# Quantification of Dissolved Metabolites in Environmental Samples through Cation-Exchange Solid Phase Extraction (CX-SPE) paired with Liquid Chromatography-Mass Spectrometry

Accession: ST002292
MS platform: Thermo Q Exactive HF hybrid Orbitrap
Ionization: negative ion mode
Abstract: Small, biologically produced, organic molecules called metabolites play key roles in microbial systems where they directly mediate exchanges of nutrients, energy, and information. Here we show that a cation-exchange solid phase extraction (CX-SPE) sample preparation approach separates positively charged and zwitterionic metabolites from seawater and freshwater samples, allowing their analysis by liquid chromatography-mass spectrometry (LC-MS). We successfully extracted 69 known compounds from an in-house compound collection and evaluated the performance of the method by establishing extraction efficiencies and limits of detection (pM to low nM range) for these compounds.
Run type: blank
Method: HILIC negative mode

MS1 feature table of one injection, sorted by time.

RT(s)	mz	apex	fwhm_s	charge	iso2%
113	180.103	5.4e4	10	-	-
114	185.027	2.1e5	9	-	-
114	234.965	1.6e5	6	-	-
114	229.054	1.2e5	7	-	-
114	181.033	1.1e5	8	-	-
114	226.072	1.1e5	8	-	-
114	144.045	7.4e4	4	-	-
114	219.992	6.7e4	5	-	-
114	214.145	5.9e4	4	-	-
114	174.056	5.8e4	8	-	-
114	177.038	5.6e4	5	-	-
114	143.050	5.3e4	4	-	-
115	147.081	2.0e5	23	-	-
115	167.071	7.4e4	17	-	-
115	190.051	7.3e4	11	-	-
115	221.046	7.2e4	7	-	-
115	127.039	7.1e4	9	-	-
115	133.040	7.0e4	9	-	-
115	156.056	6.9e4	10	-	-
115	250.145	6.7e4	8	-	-
115	180.075	5.2e4	8	-	-
115	204.067	4.9e4	6	-	-
116	117.091	3.3e5	6	-	-
116	151.076	9.6e4	24	-	-
116	117.928	6.0e4	11	-	-
116	194.009	5.6e4	9	-	-
116	290.035	5.3e4	9	-	-
117	187.040	3.0e5	10	-	-
117	173.061	2.1e5	6	-	-
117	112.985	1.9e5	6	-	-
117	185.065	1.5e5	5	-	-
117	197.987	1.0e5	11	-	-
117	209.082	9.6e4	43	-	-
117	132.988	9.4e4	7	-	-
117	190.073	8.7e4	5	-	-
117	169.032	7.6e4	5	-	-
117	174.078	7.4e4	9	-	-
117	150.055	6.6e4	10	-	-
117	216.089	6.2e4	9	-	-
117	159.045	5.9e4	16	-	-
117	165.078	5.8e4	5	-	-
117	192.067	5.5e4	8	-	-
117	138.055	5.2e4	7	-	-
117	238.128	5.2e4	7	-	-
117	191.094	4.7e4	5	-	-
117	188.035	4.2e4	4	-	-
118	149.076	2.0e5	6	-	-
118	249.019	1.6e5	5	-	-
118	228.161	1.3e5	7	-	-
118	154.947	8.2e4	21	-	-
118	215.093	6.3e4	14	-	-
118	166.957	5.9e4	14	-	-
118	281.161	5.2e4	5	-	-
119	217.042	1.8e5	5	-	-
119	253.018	1.3e5	6	-	-
119	192.981	7.8e4	5	-	-
119	149.076	3.5e5	6	-	-
119	187.134	2.6e5	8	-	-
119	182.046	2.1e5	6	-	-
119	118.980	2.0e5	6	-	-
119	269.013	1.6e5	6	-	-
119	122.024	1.6e5	10	-	-
119	179.108	1.3e5	6	-	-
119	141.017	1.2e5	5	-	-
119	154.063	7.9e4	5	-	-
120	175.007	3.5e5	5	-	-
120	155.071	3.3e5	7	-	-
120	148.070	2.7e5	9	-	-
120	154.087	2.3e5	14	-	-
120	314.050	1.2e5	11	-	-
120	277.055	1.2e5	6	-	-
120	176.986	1.1e5	4	-	-
120	155.035	8.4e4	8	-	-
120	141.091	4.7e4	9	-	-
121	146.024	2.4e5	12	-	-
121	61.004	9.7e4	7	-	-
122	269.083	3.1e5	9	-	-
122	306.087	2.5e5	5	-	-
122	239.140	1.5e5	19	-	-
122	388.052	1.4e5	5	-	-
122	92.026	1.1e5	8	-	-
122	267.067	1.0e5	6	-	-
122	297.154	9.7e4	17	-	-
122	102.055	7.9e4	63	-	-
122	276.089	6.4e4	22	-	-
123	225.056	3.1e5	6	-	-
123	149.024	2.9e5	5	-	-
123	715.144	2.2e5	4	-	-
123	198.284	1.6e5	6	-	-
123	306.076	1.5e5	6	-	-
123	399.023	1.5e5	4	-	-
123	275.166	1.5e5	7	-	-
123	199.734	1.5e5	5	-	-
123	271.135	1.4e5	6	-	-
123	227.093	1.3e5	55	-	-
123	171.045	1.3e5	6	-	-
123	61.027	1.3e5	10	-	-
123	268.029	1.2e5	7	-	-
123	117.034	1.2e5	6	-	-
123	220.098	1.1e5	7	-	-
123	420.141	1.1e5	9	-	-
123	61.027	1.0e5	17	-	-
123	372.973	9.9e4	8	-	-
123	282.990	8.1e4	5	-	-
123	216.066	7.9e4	11	-	-
123	234.114	7.9e4	20	-	-
123	202.051	7.2e4	6	-	-
123	253.524	6.8e4	10	-	-
123	162.056	5.6e4	5	-	-
124	421.005	2.5e5	5	-	-
124	227.648	1.3e5	8	-	-
124	237.023	1.2e5	5	-	-
124	61.010	9.0e4	15	-	-
124	153.055	8.3e4	15	-	-
124	109.941	5.7e4	17	-	-
125	168.030	3.2e5	5	-	-
125	165.019	3.0e5	6	-	-
125	129.055	2.0e5	6	-	-
125	179.035	1.6e5	8	-	-
125	150.001	1.5e5	7	-	-
125	189.113	1.4e5	6	-	-
125	260.982	1.2e5	6	-	-
125	274.109	1.1e5	14	-	-
125	473.284	9.3e4	26	-	-
125	112.040	8.9e4	7	-	-
125	156.996	7.4e4	11	-	-
125	88.039	6.4e4	29	-	-
126	258.045	2.2e5	5	-	-
126	271.044	1.5e5	6	-	-
126	172.040	1.4e5	6	-	-
126	154.014	1.1e5	12	-	-
126	145.086	1.1e5	6	-	-
126	190.050	6.5e4	5	-	-
126	287.093	5.1e4	4	-	-
127	139.016	2.8e5	5	-	-
127	212.020	2.2e5	6	-	-
127	193.018	1.9e5	5	-	-
127	147.044	1.4e5	15	-	-
127	197.006	1.2e5	12	-	-
127	170.004	1.1e5	6	-	-
127	128.034	8.6e4	9	-	-
127	542.717	8.6e4	4	-	-
127	225.077	7.6e4	37	-	-
127	165.078	5.6e4	4	-	-
128	178.087	1.2e5	15	-	-
128	152.022	9.0e4	4	-	-
128	110.043	8.6e4	12	-	-
128	201.056	7.1e4	5	-	-
128	269.104	6.1e4	6	-	-
128	223.061	6.1e4	7	-	-
128	154.947	5.7e4	7	-	-
129	121.051	3.7e5	9	-	-
129	172.991	1.8e5	6	-	-
129	182.021	9.7e4	6	-	-
129	204.066	8.0e4	5	-	-
129	234.041	5.6e4	7	-	-
129	181.025	2.4e5	7	-	-
129	228.034	2.0e5	7	-	-
129	304.066	2.0e5	7	-	-
129	274.040	8.1e4	7	-	-
129	168.103	7.8e4	8	-	-
129	358.958	7.7e4	4	-	-
129	145.029	7.2e4	5	-	-
129	175.006	5.3e4	5	-	-
130	235.061	3.6e5	7	-	-
130	131.071	2.8e5	6	-	-
130	119.049	2.7e5	8	-	-
130	196.007	2.6e5	5	-	-
130	125.006	2.2e5	9	-	-
130	151.092	2.0e5	7	-	-
130	151.039	1.8e5	9	-	-
130	214.145	1.7e5	6	-	-
130	120.045	1.2e5	5	-	-
130	185.643	9.9e4	6	-	-
130	184.342	9.7e4	4	-	-
130	119.034	7.5e4	19	-	-
130	177.019	6.7e4	4	-	-
130	198.114	6.2e4	4	-	-
130	249.114	5.8e4	6	-	-
130	283.638	5.0e4	6	-	-
131	429.044	2.6e5	4	-	-
131	196.025	2.5e5	7	-	-
131	396.080	1.9e5	6	-	-
131	336.403	1.5e5	5	-	-
131	266.068	1.0e5	9	-	-
131	336.390	9.2e4	4	-	-
131	61.004	8.8e4	13	-	-
131	168.996	8.3e4	9	-	-
131	260.130	7.8e4	19	-	-
131	250.145	6.4e4	8	-	-
131	241.018	5.8e4	6	-	-
131	140.034	4.3e4	5	-	-
132	234.077	1.8e5	11	-	-
132	110.024	1.6e5	17	-	-
132	92.050	1.6e5	9	-	-
132	252.067	1.4e5	6	-	-
132	195.066	1.3e5	18	-	-
132	140.071	1.2e5	23	-	-
132	224.985	9.1e4	7	-	-
132	203.002	8.2e4	9	-	-
132	337.332	6.9e4	6	-	-
132	99.044	6.2e4	39	-	-
132	260.093	6.0e4	20	-	-
133	66.009	3.2e5	7	-	-
133	173.082	3.2e5	6	-	-
133	90.009	3.1e5	4	-	-
133	144.056	2.9e5	4	-	-
133	172.063	2.9e5	5	-	-
133	146.072	2.9e5	5	-	-
133	111.055	2.8e5	6	-	-
133	124.051	2.8e5	6	-	-
133	95.024	2.7e5	6	-	-
133	175.062	2.5e5	6	-	-
133	177.078	2.5e5	6	-	-
133	108.056	2.4e5	5	-	-
133	189.078	2.4e5	4	-	-
133	93.008	2.2e5	5	-	-
133	135.067	2.1e5	5	-	-
133	116.025	2.1e5	5	-	-
133	162.078	2.0e5	4	-	-
133	134.072	2.0e5	5	-	-
133	161.083	2.0e5	13	-	-
133	97.040	1.9e5	5	-	-
133	89.014	1.9e5	5	-	-
133	123.067	1.8e5	4	-	-
133	133.040	1.8e5	9	-	-
133	200.094	1.7e5	7	-	-
133	255.012	1.6e5	4	-	-
133	67.029	1.6e5	6	-	-
133	216.089	1.6e5	12	-	-
133	100.960	1.5e5	4	-	-
133	141.019	1.4e5	7	-	-
133	156.056	1.3e5	7	-	-
133	74.990	1.2e5	4	-	-
133	136.076	1.2e5	10	-	-
133	219.058	1.1e5	8	-	-
133	119.024	1.1e5	10	-	-
133	69.008	1.0e5	5	-	-
133	164.083	1.0e5	10	-	-
133	126.030	1.0e5	4	-	-
133	142.040	9.7e4	7	-	-
133	188.094	9.4e4	10	-	-
133	104.024	8.9e4	15	-	-
133	155.035	8.2e4	7	-	-
133	117.019	8.1e4	13	-	-
133	219.049	8.0e4	4	-	-
133	148.062	8.0e4	8	-	-
133	257.013	7.8e4	4	-	-
133	239.105	7.6e4	7	-	-
133	122.072	7.6e4	14	-	-
133	304.120	7.0e4	4	-	-
133	200.173	6.1e4	6	-	-
134	96.959	3.3e5	14	-	-
134	185.082	2.7e5	7	-	-
134	136.040	2.3e5	7	-	-
134	193.087	2.2e5	7	-	-
134	222.077	2.2e5	6	-	-
134	166.081	1.8e5	4	-	-
134	160.076	1.8e5	7	-	-
134	195.506	1.8e5	5	-	-
134	122.060	1.8e5	8	-	-
134	151.076	1.8e5	4	-	-
134	201.113	1.8e5	5	-	-
134	174.970	1.7e5	6	-	-
134	207.066	1.6e5	6	-	-
134	137.060	1.6e5	8	-	-
134	94.029	1.5e5	15	-	-
134	199.097	1.5e5	17	-	-
134	167.034	1.5e5	6	-	-
134	269.083	1.4e5	6	-	-
134	155.071	1.4e5	7	-	-
134	229.051	1.4e5	5	-	-
134	218.547	1.3e5	5	-	-
134	303.034	1.3e5	8	-	-
134	240.034	1.3e5	4	-	-
134	174.056	1.3e5	7	-	-
134	183.067	1.2e5	10	-	-
134	197.082	1.2e5	6	-	-
134	208.098	1.2e5	6	-	-
134	155.960	1.2e5	10	-	-
134	245.082	1.1e5	14	-	-
134	222.018	1.1e5	4	-	-
134	248.015	1.1e5	4	-	-
134	176.072	1.0e5	7	-	-
134	139.076	1.0e5	13	-	-
134	215.093	1.0e5	9	-	-
134	230.083	9.9e4	5	-	-
134	231.023	9.8e4	4	-	-
134	248.055	9.6e4	20	-	-
134	127.076	9.0e4	7	-	-
134	277.109	8.6e4	12	-	-
134	252.090	8.6e4	6	-	-
134	208.062	8.1e4	6	-	-
134	214.109	8.1e4	10	-	-
134	290.104	7.9e4	7	-	-
134	217.108	7.9e4	9	-	-
134	188.071	7.9e4	15	-	-
134	303.089	7.8e4	6	-	-
134	239.093	7.7e4	14	-	-
134	217.051	7.6e4	11	-	-
134	254.104	7.6e4	12	-	-
134	247.062	7.4e4	11	-	-
134	186.056	7.4e4	5	-	-
134	315.125	7.2e4	12	-	-
134	222.114	7.0e4	10	-	-
134	182.082	7.0e4	6	-	-
134	246.077	6.8e4	8	-	-
134	248.093	6.7e4	12	-	-
134	180.103	6.5e4	8	-	-
134	265.072	5.8e4	7	-	-
134	206.033	5.8e4	7	-	-
134	232.062	5.2e4	6	-	-
135	123.044	3.6e5	6	-	-
135	150.055	3.5e5	4	-	-
135	226.109	2.6e5	6	-	-
135	179.071	2.4e5	5	-	-
135	206.082	2.0e5	4	-	-
135	178.051	2.0e5	6	-	-
135	187.097	1.9e5	7	-	-
135	205.025	1.8e5	7	-	-
135	125.060	1.8e5	7	-	-
135	147.057	1.7e5	4	-	-
135	180.052	1.7e5	5	-	-
135	127.039	1.6e5	20	-	-
135	291.092	1.6e5	4	-	-
135	225.013	1.6e5	5	-	-
135	167.071	1.5e5	5	-	-
135	264.089	1.5e5	6	-	-
135	211.025	1.5e5	7	-	-
135	197.024	1.4e5	8	-	-
135	208.020	1.4e5	4	-	-
135	236.093	1.4e5	6	-	-
135	181.050	1.4e5	5	-	-
135	152.071	1.3e5	18	-	-
135	169.050	1.2e5	5	-	-
135	277.018	1.2e5	4	-	-
135	185.045	1.1e5	42	-	-
135	280.029	1.1e5	5	-	-
135	361.224	1.1e5	4	-	-
135	347.151	1.1e5	4	-	-
135	217.018	1.1e5	11	-	-
135	111.044	1.1e5	6	-	-
135	217.060	1.0e5	4	-	-
135	230.015	1.0e5	6	-	-
135	141.055	1.0e5	19	-	-
135	205.015	1.0e5	4	-	-
135	164.035	9.6e4	22	-	-
135	235.007	9.6e4	5	-	-
135	113.060	9.4e4	17	-	-
135	254.071	9.1e4	4	-	-
135	211.061	9.1e4	4	-	-
135	303.124	8.9e4	6	-	-
135	233.082	8.9e4	10	-	-
135	172.098	8.7e4	4	-	-
135	97.065	8.6e4	8	-	-
135	148.076	8.6e4	6	-	-
135	289.146	8.3e4	6	-	-
135	317.140	7.9e4	11	-	-
135	203.093	7.8e4	14	-	-
135	192.103	7.6e4	6	-	-
135	156.066	7.5e4	39	-	-
135	291.125	7.2e4	6	-	-
135	276.125	7.0e4	5	-	-
135	263.093	7.0e4	11	-	-
135	165.022	6.8e4	5	-	-
135	242.105	6.7e4	11	-	-
135	151.051	6.6e4	21	-	-
135	261.078	6.6e4	10	-	-
135	180.067	6.5e4	11	-	-
135	226.073	6.3e4	7	-	-
135	148.991	6.2e4	6	-	-
135	107.049	5.8e4	9	-	-
135	294.136	5.3e4	6	-	-
135	301.109	5.3e4	13	-	-
136	392.110	3.7e5	6	1	-
136	437.108	3.0e5	6	1	-
136	170.004	2.3e5	6	-	-
136	149.044	2.1e5	6	-	-
136	192.066	2.0e5	6	-	-
136	244.098	1.5e5	5	-	-
136	275.130	1.4e5	7	-	-
136	272.025	1.3e5	7	-	-
136	170.082	1.1e5	7	-	-
136	234.534	1.0e5	4	-	-
137	214.002	2.6e5	6	-	-
137	143.034	1.1e5	62	-	-
137	184.007	1.0e5	14	-	-
137	247.098	6.3e4	11	-	-
138	85.028	3.0e5	327	-	-
138	129.055	2.6e5	8	-	-
138	98.948	9.0e4	4	-	-
138	88.987	9.0e4	12	-	-
138	82.960	4.4e4	8	-	-
138	503.209	4.4e4	10	-	-
139	117.055	1.5e5	11	-	-
139	203.010	6.8e4	15	-	-
139	61.008	5.0e4	5	-	-
140	106.980	9.0e4	11	-	-
140	334.033	5.5e4	7	-	-
140	436.166	4.1e4	16	-	-
